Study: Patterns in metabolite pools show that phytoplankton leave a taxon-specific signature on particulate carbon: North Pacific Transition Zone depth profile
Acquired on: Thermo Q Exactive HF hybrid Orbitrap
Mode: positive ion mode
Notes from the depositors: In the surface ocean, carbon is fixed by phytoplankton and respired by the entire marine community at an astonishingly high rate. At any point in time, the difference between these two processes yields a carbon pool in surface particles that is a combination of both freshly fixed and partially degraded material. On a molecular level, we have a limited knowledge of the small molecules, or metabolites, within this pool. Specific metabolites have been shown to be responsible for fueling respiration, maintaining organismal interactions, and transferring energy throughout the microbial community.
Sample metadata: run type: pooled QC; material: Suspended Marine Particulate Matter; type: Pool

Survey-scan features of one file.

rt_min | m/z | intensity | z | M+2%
21.91 | 843.805 | 5.7e5 | - | -
21.91 | 844.774 | 5.6e5 | - | -
21.91 | 559.857 | 5.5e5 | - | -
21.91 | 675.340 | 5.3e5 | - | -
21.91 | 634.852 | 5.2e5 | - | -
21.91 | 739.815 | 4.9e5 | - | -
21.94 | 64.016 | 8.6e7 | 1 | -
21.94 | 105.043 | 1.6e7 | 1 | -
21.94 | 208.939 | 7.4e6 | - | -
21.94 | 169.980 | 2.1e6 | - | -
21.94 | 104.009 | 1.6e6 | - | -
21.94 | 832.314 | 8.8e5 | - | -
21.94 | 634.820 | 6.2e5 | - | -
21.94 | 623.829 | 6.2e5 | - | -
21.94 | 398.885 | 5.7e5 | - | -
21.94 | 622.359 | 5.5e5 | - | -
21.94 | 541.819 | 4.9e5 | - | -
21.94 | 537.874 | 4.7e5 | - | -
21.94 | 170.950 | 4.5e5 | - | -
21.94 | 65.013 | 4.2e5 | - | -
21.94 | 813.776 | 4.0e5 | - | -
21.94 | 667.793 | 3.9e5 | - | -
21.95 | 128.954 | 3.7e8 | 1 | 1
21.95 | 234.918 | 8.6e7 | 1 | -
21.95 | 274.910 | 6.0e7 | 1 | -
21.95 | 62.982 | 5.3e7 | - | -
21.95 | 168.946 | 5.0e7 | - | -
21.95 | 340.882 | 3.2e7 | 1 | 2
21.95 | 526.883 | 2.5e7 | - | -
21.95 | 318.900 | 2.5e7 | 1 | -
21.95 | 296.918 | 2.3e7 | - | -
21.95 | 380.900 | 2.1e7 | - | -
21.95 | 380.875 | 1.8e7 | 1 | -
21.95 | 548.865 | 1.4e7 | - | -
21.95 | 446.846 | 1.3e7 | 1 | -
21.95 | 402.882 | 1.3e7 | 1 | -
21.95 | 610.866 | 1.3e7 | 1 | 5
21.95 | 464.883 | 1.3e7 | 1 | -
21.95 | 632.848 | 1.2e7 | 1 | -
21.95 | 716.830 | 1.1e7 | 1 | 5
